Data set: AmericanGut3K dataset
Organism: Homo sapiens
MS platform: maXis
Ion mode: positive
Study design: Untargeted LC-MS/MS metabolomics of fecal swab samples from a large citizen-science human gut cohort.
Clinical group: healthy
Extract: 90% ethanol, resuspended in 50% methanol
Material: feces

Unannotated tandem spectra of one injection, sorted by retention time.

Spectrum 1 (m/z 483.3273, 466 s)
81.0661	8
133.0821	7
135.1162	5
144.9573	4
162.9007	5
165.0197	6
175.9721	9
186.0660	6
268.8884	4
411.1788	4
445.2090	4
462.7484	4
480.3302	4
481.2987	4
481.3506	100
483.3330	58

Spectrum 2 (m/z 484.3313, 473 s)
81.0309	7
85.1001	8
89.0572	11
96.0879	6
144.0788	9
166.0887	10
177.1100	19
178.1236	10
182.1059	12
188.1039	8
239.1413	8
242.1624	6
254.1482	8
267.1480	9
283.2640	7
292.0481	8
300.7133	7
311.2918	100
312.2978	33
351.7258	12
352.1702	12
363.3967	8
377.2166	15
397.2348	7
421.2412	10
421.3000	8
481.3357	19

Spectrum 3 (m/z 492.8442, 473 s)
80.0537	6
85.1014	3
89.0578	18
117.0930	4
133.0847	19
143.1127	4
148.1255	3
155.0951	5
166.0809	3
171.1391	9
175.0914	5
177.1116	26
210.1220	4
219.1165	4
227.0131	5
265.1664	5
282.1499	3
283.2630	7
297.2760	4
298.2855	4
309.1883	4
311.2561	4
311.2944	100
312.2995	8
327.1953	3
355.3228	3

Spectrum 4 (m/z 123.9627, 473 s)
82.9382	8
121.9635	9
123.9637	100

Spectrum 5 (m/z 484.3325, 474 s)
83.0849	5
85.0981	9
87.0427	4
89.0583	10
95.0772	7
101.0935	6
109.0990	5
115.1072	9
133.0848	15
144.0691	5
153.1211	6
159.1234	5
166.0882	7
177.1125	4
188.1025	5
210.1108	5
232.1297	4
265.1667	4
267.2674	12
311.2948	100
312.2986	29
351.1915	4
353.2199	4
377.2113	8
439.3796	4
481.2946	5
481.3539	4
482.3537	11

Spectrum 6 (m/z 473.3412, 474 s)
87.0438	6
89.0582	28
95.0838	8
115.1078	6
133.0839	32
143.1101	3
155.1008	4
159.1085	4
171.1376	4
177.1121	17
265.1632	3
311.2947	100
312.2963	20
324.2674	3
353.2270	3
459.2922	5
470.3634	4
471.3205	8

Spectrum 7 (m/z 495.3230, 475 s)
87.0404	1
89.0572	6
90.0616	1
95.0844	1
133.0863	7
134.0840	2
177.1120	4
221.1415	2
267.2610	2
311.2936	35
312.2987	12
493.3426	2
495.3222	100

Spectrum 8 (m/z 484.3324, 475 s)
89.0580	11
95.0828	12
97.0967	3
99.1168	6
133.0845	4
134.0913	4
166.0870	8
173.1552	3
177.1082	4
184.2094	3
188.1011	5
209.9781	6
210.1058	5
212.1497	3
232.1306	4
267.2693	7
268.2765	4
293.1970	5
304.7376	3
311.2943	100
312.2961	28
313.3007	5
314.0733	4
377.2183	5
427.3006	4
481.3523	6
482.3462	5

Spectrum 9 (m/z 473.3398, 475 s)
87.0408	9
89.0598	19
102.0560	6
133.0837	25
177.1093	30
199.1320	6
221.1352	14
239.1430	4
309.1922	7
311.2940	100
312.2520	4
312.2951	38
313.2998	4
340.2090	5
363.1713	4
436.5203	4
470.3565	6
471.3287	19

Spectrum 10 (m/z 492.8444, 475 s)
89.0592	19
98.9841	3
133.0871	12
144.0747	6
177.1148	5
210.1156	6
249.2609	5
254.1443	4
267.2600	7
275.2353	4
277.2230	4
283.1742	4
283.2584	3
298.0213	5
305.1622	3
311.2922	100
312.2902	9
353.2150	4
377.2055	5
415.2764	4
433.1609	4
479.2506	4
490.2253	4
491.3224	4

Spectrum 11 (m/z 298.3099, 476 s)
81.0697	3
88.0730	3
99.0412	2
135.8287	3
149.1297	3
203.8801	2
223.0251	2
225.0382	3
255.8908	2
256.2661	65
257.2317	5
257.2681	5
258.1855	4
279.3428	2
298.3128	100

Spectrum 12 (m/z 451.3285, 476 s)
89.0580	22
97.0941	5
98.9847	18
109.1060	9
124.0753	7
130.9791	6
133.0835	61
137.1268	8
177.1121	30
199.1266	15
218.9707	5
244.0438	5
249.2534	4
265.1713	4
267.2660	5
311.2485	11
311.2952	100
312.2558	8
312.2976	15
313.3029	7
371.2265	5
449.2005	10

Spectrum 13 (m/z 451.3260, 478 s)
85.1027	23
89.0552	26
91.0421	10
98.9806	22
133.0849	29
170.9386	15
172.9103	19
177.1070	32
206.1944	21
269.1721	11
311.2965	100
312.3010	24
334.1109	15
349.1523	14
353.2310	13
449.2538	22
449.3105	17

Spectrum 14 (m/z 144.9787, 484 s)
121.9646	100
131.9602	29
144.9807	46

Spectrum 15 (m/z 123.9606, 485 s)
122.9680	6
123.0986	7
123.9634	87
124.0382	8
124.0845	100

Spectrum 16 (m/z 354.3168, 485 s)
75.0243	22
77.0005	7
78.0039	6
83.0867	7
95.0156	6
97.1027	11
99.0603	28
101.0399	15
113.0767	13
117.0729	20
121.0717	10
127.0954	9
131.0879	9
145.0957	8
147.0819	10
229.2010	8
310.3459	5
313.2914	21
314.2932	5
322.1962	9
331.3025	100
332.2963	18
333.2935	6
354.3130	18

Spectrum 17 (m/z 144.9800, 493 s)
121.9647	100
131.9598	31
144.9806	28

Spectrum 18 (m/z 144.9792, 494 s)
121.9645	100
123.9636	4
131.9595	23
144.9802	24

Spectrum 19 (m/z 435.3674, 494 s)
98.9823	100
184.1296	6
194.9899	3
197.0169	5
215.9847	6
223.1142	5
248.9950	7
267.1651	3
312.2922	3
383.9199	4
433.2988	9

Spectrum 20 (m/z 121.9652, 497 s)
80.9375	3
98.9481	3
121.9649	100

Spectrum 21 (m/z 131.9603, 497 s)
86.0943	16
97.0152	10
109.9424	6
111.8814	4
121.9656	100
122.9695	9
131.9586	23

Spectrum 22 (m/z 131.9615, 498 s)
86.0948	22
90.9435	4
111.0205	7
121.9642	100
123.9587	4
131.9609	18

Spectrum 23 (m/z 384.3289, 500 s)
85.0988	3
125.0934	4
145.0860	4
158.0209	4
168.0811	2
178.1011	4
182.0824	3
203.1744	3
205.1950	3
221.2214	4
225.2607	2
327.1937	4
338.2330	2
338.3368	12
339.3631	3
340.8184	4
341.3266	3
382.3313	4
382.4246	2
382.6696	4
384.3271	100

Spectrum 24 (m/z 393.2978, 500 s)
109.0979	5
113.1366	4
123.1151	4
134.0914	4
148.9905	5
149.0226	48
150.0199	7
167.0331	22
170.9755	4
227.1981	6
280.1572	4
391.1678	5
391.3088	4
393.2932	100

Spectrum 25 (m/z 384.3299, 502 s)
83.0760	7
92.0523	6
97.0643	9
135.0934	9
151.1462	7
301.9061	5
322.2868	6
337.3307	5
338.3142	10
338.3427	8
338.7086	9
339.3429	5
351.7671	9
367.1803	6
384.3283	100

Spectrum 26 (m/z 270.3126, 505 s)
116.1023	6
140.9454	5
156.0590	7
167.0151	5
171.0837	6
185.1497	4
195.8618	4
270.3139	100

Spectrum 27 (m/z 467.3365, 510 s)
95.0842	5
97.0994	4
101.0581	4
133.0989	4
184.8881	4
209.2313	7
219.2127	6
224.1829	5
227.2012	4
264.2635	5
267.1411	4
312.2629	6
384.7286	6
398.9662	5
407.2381	3
419.3517	6
447.4045	4
449.3456	4
450.3125	4
464.1270	4
464.5034	3
465.2220	11
465.3387	7
465.4297	4
467.3318	100

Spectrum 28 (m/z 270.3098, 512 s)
123.0842	8
227.1478	7
254.1477	6
270.3126	100

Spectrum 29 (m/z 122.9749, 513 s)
83.0612	100
103.9544	53

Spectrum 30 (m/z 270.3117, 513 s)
85.1013	10
189.9955	5
211.1344	5
213.1118	6
251.1993	6
270.3145	100

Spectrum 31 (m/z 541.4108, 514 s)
114.1411	7
127.1507	8
171.0179	7
175.1280	13
230.1528	11
255.2312	10
275.1120	6
282.2871	10
283.2815	18
284.2868	9
287.1485	10
311.2979	19
319.2879	7
328.3136	9
350.2698	8
373.1089	9
373.2338	6
394.8067	6
476.9797	11
477.4474	8
498.6755	7
538.3539	8
538.5380	23
539.2724	7
539.3546	8
539.4125	9
539.5377	26
541.4105	100

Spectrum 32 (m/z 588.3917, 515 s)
81.0276	7
89.0590	6
157.1238	7
165.0913	6
169.8221	6
175.1324	9
212.1520	7
225.1862	7
227.2003	69
228.2137	5
233.1765	8
255.2316	7
276.2075	7
283.2643	6
383.2410	5
455.9822	6
541.4457	8
558.0233	12
559.0245	6
571.4139	6
577.8989	6
584.0405	6
585.4141	10
585.8714	7
585.9169	16
586.0502	12
586.4162	8
588.3857	100

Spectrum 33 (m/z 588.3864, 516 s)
85.1016	3
87.0458	4
117.0902	15
166.1282	4
175.1347	7
183.1741	4
215.1246	4
227.2019	40
228.1971	7
231.1490	3
233.1719	5
243.1503	3
255.2244	4
284.2756	4
291.2158	7
309.2695	4
310.3164	9
313.2907	3
346.7849	3
391.9851	3
419.2351	3
533.3336	3
558.0150	6
585.3917	4
585.4351	6
585.9148	11
586.4033	8
588.3875	100

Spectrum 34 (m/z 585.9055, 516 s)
87.0455	16
99.0856	18
108.0830	17
144.1041	19
173.1539	19
176.9627	14
189.1289	17
215.1447	16
222.2252	14
227.1986	100
228.2113	17
231.1695	15
233.1851	17
251.1301	13
255.2415	14
284.2908	14
285.2340	13
291.1765	22
309.2796	23
475.9763	13
498.5106	13
558.0165	15
582.3496	26
582.8655	31
582.9249	21
583.4221	29
584.1559	15
585.9072	38

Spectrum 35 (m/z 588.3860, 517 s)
115.1089	15
117.0914	25
118.0969	4
135.1051	5
146.1102	4
157.1209	4
165.0842	8
173.1498	6
174.1396	4
175.1324	14
180.1197	5
199.1261	5
213.1486	4
221.1429	6
227.1990	34
232.1822	5
233.1723	11
258.1350	4
260.1916	4
271.1565	4
291.2219	4
301.1953	5
310.3107	6
420.7974	5
585.9156	14
586.0493	13
586.4184	11
588.3864	100

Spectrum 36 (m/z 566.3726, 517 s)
81.0279	15
87.0412	8
99.0784	7
111.1154	6
171.0979	6
171.1398	6
183.1760	13
185.8673	6
227.1983	46
228.2035	6
263.2488	6
269.2229	15
283.2038	6
283.2586	6
284.2990	8
285.2425	7
299.3022	12
301.3135	6
310.3088	39
312.3299	8
367.2293	6
383.4602	7
415.2626	7
485.2935	7
543.3420	7
563.4833	6
563.9089	7
566.3742	100

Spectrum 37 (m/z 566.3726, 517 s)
89.0502	2
95.0841	2
109.0967	2
117.0600	2
166.0839	2
183.1736	3
199.1676	3
227.1992	29
228.2032	3
234.1812	3
243.1589	2
250.1963	2
282.2791	8
283.2697	3
285.3002	2
298.3108	2
299.3043	3
309.1971	2
310.3080	10
311.2933	4
327.3396	3
343.2764	2
395.2885	2
544.2790	2
558.0325	2
563.3854	3
564.3246	4
566.3728	100

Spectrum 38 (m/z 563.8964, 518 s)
85.0614	10
109.0963	10
117.0929	19
118.0920	9
157.1267	12
173.1510	12
175.1333	20
176.9869	11
183.1705	10
199.1632	11
211.0606	10
227.1985	100
228.2015	10
233.1493	10
257.2381	11
282.2770	62
284.2951	10
291.2209	10
309.3272	15
310.3149	37
311.2963	10
377.2384	13
446.1591	9
515.3210	14
547.3502	10
561.3268	59
561.3817	10
562.3390	17

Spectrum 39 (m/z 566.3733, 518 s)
133.0844	4
137.0436	3
159.1263	3
171.1326	4
179.7908	4
185.0226	3
215.9154	3
227.2031	19
228.2048	9
229.1967	4
233.1742	5
264.2675	3
281.2995	5
282.2325	4
282.2807	17
283.2749	4
299.3058	6
309.3145	3
310.3105	19
311.3217	11
385.2208	4
545.0312	4
553.4284	3
557.8052	4
563.3696	5
564.3939	6
564.4844	4
566.3759	100

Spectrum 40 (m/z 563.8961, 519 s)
81.0306	12
85.0987	14
109.0918	16
159.8811	18
175.1287	13
184.9234	12
199.1649	16
212.2214	27
227.1980	66
228.9862	16
238.1852	19
240.0648	11
255.2280	31
281.2964	18
282.2762	74
283.2832	35
299.3016	27
310.3096	36
312.3161	15
327.3679	21
399.2338	11
489.3206	14
515.3158	18
544.4260	19
556.3850	13
560.3959	17
561.3259	96
562.3267	100

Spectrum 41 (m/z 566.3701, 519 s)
87.0435	9
117.0569	5
143.0874	4
165.0887	4
177.0770	4
178.0423	4
210.1710	7
227.1992	16
281.2976	8
282.2768	45
283.2801	18
293.2099	5
299.3087	4
301.1982	4
310.3122	17
311.3020	4
312.2962	7
315.1565	5
349.8142	4
399.2645	6
446.2783	7
489.1988	4
563.3236	6
563.3728	8
563.4365	4
563.8771	4
564.3371	6
566.3728	100

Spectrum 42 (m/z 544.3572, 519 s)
81.0324	5
115.0721	4
117.0889	8
145.1013	4
173.1467	4
215.1250	5
215.1575	4
227.2001	12
228.2009	4
233.1751	6
244.1671	5
255.2399	8
268.9748	3
273.1898	4
282.2845	4
302.7043	9
304.2223	4
350.7202	5
381.7595	4
389.2772	6
389.7357	5
409.7704	4
438.8058	4
447.3065	4
468.3260	5
542.2853	6
542.4399	6
544.3580	100

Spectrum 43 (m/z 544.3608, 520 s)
101.0116	7
106.0729	7
107.0673	7
139.1505	4
145.0823	5
177.0993	7
227.2040	12
228.2073	5
231.8680	4
243.1964	7
277.1346	4
307.1063	4
363.1606	5
375.2099	3
431.0004	5
483.3617	9
498.3515	4
514.0999	5
515.9661	4
535.8772	4
538.5457	4
538.7999	4
541.9181	6
542.3819	18
544.3608	100

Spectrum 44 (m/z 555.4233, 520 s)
77.0183	4
81.0295	2
89.0566	2
115.0939	2
146.1111	3
157.1181	2
167.0356	3
190.8580	2
193.1506	2
223.0430	2
227.1997	10
229.2042	2
271.1056	2
297.2721	2
312.2224	2
340.3361	2
371.0975	5
372.2377	2
385.7388	2
410.0984	2
507.1515	3
509.4057	2
552.0411	4
552.4623	2
552.8417	2
553.2496	2
553.3575	6
555.4271	100

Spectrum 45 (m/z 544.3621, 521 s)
87.0446	4
89.0592	5
97.1014	4
165.0886	4
178.9513	4
179.0044	4
227.1956	5
244.1652	8
245.1296	4
251.1806	6
252.9248	5
301.1672	4
304.8925	6
341.2003	5
355.2029	4
390.7868	7
406.1573	5
445.2845	4
493.9892	4
523.3699	5
539.2778	4
540.7252	4
541.3286	6
541.5441	9
541.6797	4
541.8817	5
542.3848	5
544.3616	100

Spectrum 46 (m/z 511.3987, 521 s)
98.9787	4
100.0790	5
127.1453	6
133.0884	4
156.0793	4
181.9099	4
203.0891	6
255.2314	6
256.2632	3
298.1364	5
322.2159	3
358.7890	3
420.1614	3
449.3788	4
466.3767	3
469.2246	6
481.8127	4
483.2254	3
491.8347	4
496.3904	4
508.5423	4
509.2566	5
509.5568	5
509.5859	5
511.4006	100

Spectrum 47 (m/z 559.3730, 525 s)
87.0409	20
117.0926	9
151.1456	10
165.0934	9
183.2079	8
199.0888	8
205.1367	10
231.0797	7
245.2211	9
247.2436	11
256.1635	7
277.2175	7
291.8135	8
345.7222	7
371.2285	7
378.8790	7
388.1429	7
399.2393	8
510.6551	8
511.3690	15
516.3129	8
538.5229	8
550.1140	9
556.1937	8
556.3927	14
556.4299	23
557.3497	8
559.3807	100

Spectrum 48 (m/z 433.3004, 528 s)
97.9632	4
98.9834	100
116.9901	4
131.0662	4
163.1137	5
164.9855	13
165.0584	5
165.9796	5
167.0699	5
170.0354	4
179.0000	19
179.9954	4
180.9813	10
182.9933	8
194.9922	10
196.9733	9
197.0194	20
198.0036	7
198.9945	5
210.9908	11
211.9889	6
213.0098	5
214.9617	4
217.0022	5
229.0021	9
267.0897	6
281.0991	5
433.2941	51

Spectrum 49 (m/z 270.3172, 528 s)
85.1016	19
99.1038	8
100.9885	8
241.1194	6
242.0987	9
270.3172	100

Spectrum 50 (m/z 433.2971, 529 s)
98.9819	100
116.9952	13
151.0714	4
164.9835	11
178.9979	12
180.0021	6
180.9758	9
185.1548	4
194.9902	6
197.0075	22
198.0076	9
198.9873	4
199.0108	5
210.9917	13
211.9904	4
213.0094	26
214.0118	5
229.0018	13
247.0144	5
264.0912	5
267.0896	10
281.0992	4
283.1040	5
301.0907	4
333.2266	4
351.1835	4
392.1198	4
433.2987	94

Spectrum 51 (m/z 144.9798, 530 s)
121.9646	100
131.9601	25
144.9809	35
